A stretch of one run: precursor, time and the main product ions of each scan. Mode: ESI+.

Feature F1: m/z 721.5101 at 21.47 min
164.055: 72; 184.060: 962; 185.115: 239; 186.111: 491; 187.197: 91; 291.285: 73; 353.272: 56; 437.252: 68; 479.461: 53; 480.547: 58; 581.692: 110; 661.518: 99; 663.451: 537; 679.607: 318; 689.633: 58; 703.798: 114; 705.466: 999; 714.135: 59

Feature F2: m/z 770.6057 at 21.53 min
184.053: 567; 504.354: 42; 629.569: 999; 710.551: 113; 711.536: 52

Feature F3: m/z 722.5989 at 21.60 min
184.074: 999; 185.078: 264; 186.078: 110

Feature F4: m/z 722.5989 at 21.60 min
184.036: 999; 185.052: 304; 186.049: 141

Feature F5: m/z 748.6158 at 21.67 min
184.014: 999; 185.031: 213; 186.009: 71; 386.309: 40; 607.516: 61; 705.448: 712

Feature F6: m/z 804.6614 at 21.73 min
120.967: 221; 146.982: 264; 164.009: 553; 184.074: 839; 185.079: 207; 186.078: 178; 355.322: 101; 385.278: 63; 386.282: 133; 387.283: 109; 415.323: 67; 464.351: 65; 621.531: 77; 641.553: 226; 663.534: 999; 681.549: 60; 745.520: 210; 761.513: 151

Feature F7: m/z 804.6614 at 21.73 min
184.124: 62; 185.117: 53; 386.422: 126; 415.483: 50; 418.389: 189; 419.360: 319; 420.484: 152; 464.439: 75; 605.709: 124; 619.645: 255; 663.622: 831; 664.646: 71; 681.798: 70; 745.541: 910; 746.688: 132; 760.588: 85; 761.596: 999; 786.658: 120

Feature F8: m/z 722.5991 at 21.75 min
184.074: 999; 185.078: 262; 186.078: 106; 722.602: 57

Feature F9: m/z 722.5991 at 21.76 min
184.067: 999; 185.073: 241; 186.069: 138; 705.498: 177

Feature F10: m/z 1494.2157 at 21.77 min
746.642: 677; 747.649: 999; 748.623: 485; 760.585: 84; 761.648: 140; 762.624: 81; 929.668: 54; 930.684: 82; 931.722: 57; 1435.190: 48

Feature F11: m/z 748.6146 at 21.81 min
184.074: 999; 185.078: 254; 186.079: 105

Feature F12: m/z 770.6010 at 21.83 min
184.051: 57; 629.606: 376; 709.607: 55; 710.782: 999; 711.586: 159

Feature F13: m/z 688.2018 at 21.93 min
149.045: 269; 221.085: 202; 223.082: 193; 225.043: 245; 227.041: 235; 239.096: 214; 241.093: 192; 343.016: 221; 357.069: 534; 358.069: 214; 359.028: 300; 359.067: 225; 360.030: 365; 361.027: 999; 362.027: 395; 363.025: 445; 431.089: 255; 433.086: 251

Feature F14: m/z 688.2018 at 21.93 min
221.165: 53; 297.155: 41; 341.137: 98; 342.064: 86; 343.038: 213; 344.104: 111; 345.086: 76; 355.188: 56; 356.127: 53; 357.108: 232; 358.165: 108; 359.201: 119; 429.085: 184; 430.148: 266; 431.113: 999; 432.122: 659; 433.125: 913

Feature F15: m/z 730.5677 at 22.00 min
339.312: 173; 340.310: 274; 341.331: 182; 390.322: 603; 391.301: 999; 392.301: 609; 712.606: 278

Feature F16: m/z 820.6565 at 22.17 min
184.020: 450; 504.391: 42; 505.399: 43; 552.482: 46; 635.727: 122; 665.581: 54; 678.651: 66; 679.690: 281; 760.695: 98; 761.626: 601; 762.671: 999; 763.412: 43; 777.723: 87; 802.661: 103

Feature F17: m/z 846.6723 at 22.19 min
184.049: 382; 578.516: 46; 661.651: 868; 684.758: 43; 788.641: 999

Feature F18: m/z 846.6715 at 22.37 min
661.688: 999; 705.667: 684; 786.728: 97; 787.814: 82; 788.723: 471

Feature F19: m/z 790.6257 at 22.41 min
184.074: 999; 185.078: 202; 186.079: 58

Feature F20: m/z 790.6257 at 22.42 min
184.029: 999; 185.051: 239; 186.046: 51; 506.293: 83; 747.523: 45; 790.630: 291

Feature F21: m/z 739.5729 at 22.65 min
400.346: 100; 414.417: 45; 459.418: 49; 558.664: 421; 559.696: 235; 560.707: 72; 576.713: 142; 577.703: 124; 615.686: 67; 695.616: 999; 696.629: 718

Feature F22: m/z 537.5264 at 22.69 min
113.094: 119; 123.142: 62; 127.087: 146; 141.133: 146; 151.151: 40; 155.078: 165; 169.205: 186; 225.192: 212; 239.273: 155; 257.290: 73; 263.297: 258; 281.245: 999; 282.289: 167; 297.200: 338; 299.373: 171; 309.369: 59; 504.130: 67; 519.838: 133

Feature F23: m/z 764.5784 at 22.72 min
120.967: 158; 164.009: 279; 184.074: 227; 185.078: 61; 250.254: 114; 262.254: 999; 264.270: 102; 280.265: 112; 586.593: 44; 601.558: 86; 623.540: 96; 721.518: 256

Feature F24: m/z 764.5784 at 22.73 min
184.013: 85; 262.218: 383; 584.565: 587; 586.683: 87; 602.598: 222; 623.710: 56; 641.667: 45; 721.484: 999; 764.582: 54

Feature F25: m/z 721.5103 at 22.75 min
184.045: 891; 185.047: 126; 441.219: 45; 464.326: 50; 467.425: 51; 481.272: 320; 575.400: 54; 578.541: 169; 579.900: 162; 580.708: 498; 597.652: 136; 601.526: 533; 623.540: 999; 677.664: 46; 702.721: 68; 703.705: 52

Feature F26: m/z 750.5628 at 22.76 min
120.967: 81; 164.009: 138; 184.074: 999; 185.078: 249; 186.078: 100; 587.541: 49; 609.525: 69; 626.585: 64; 707.504: 156

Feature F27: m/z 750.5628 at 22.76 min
183.997: 873; 185.000: 191; 186.089: 82; 364.200: 86; 387.366: 83; 414.355: 76; 603.578: 46; 604.639: 85; 609.516: 209; 625.657: 234; 626.629: 363; 627.475: 52; 663.468: 65; 706.472: 46; 707.503: 999; 732.700: 48

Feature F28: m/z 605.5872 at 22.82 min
299.290: 773; 341.354: 76; 346.398: 630; 569.835: 80; 570.628: 999; 588.570: 840

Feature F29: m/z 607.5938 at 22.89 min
95.086: 46; 225.062: 48; 323.320: 45; 324.035: 46; 390.926: 46; 415.179: 44; 439.208: 140; 495.267: 999; 520.243: 40; 551.331: 751; 552.612: 47; 586.870: 44

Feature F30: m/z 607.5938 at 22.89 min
299.265: 187; 300.228: 342; 301.365: 234; 346.403: 169; 347.379: 296; 348.335: 212; 495.403: 166; 551.299: 871; 571.659: 79; 572.594: 999; 589.598: 164; 590.583: 822

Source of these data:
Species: Homo sapiens
Instrument: LTQ Orbitrap Velos
Treatment: viral protein NSP11 plasmid
Time: 48 h
Strain: HEK293T
Material: cells
Study: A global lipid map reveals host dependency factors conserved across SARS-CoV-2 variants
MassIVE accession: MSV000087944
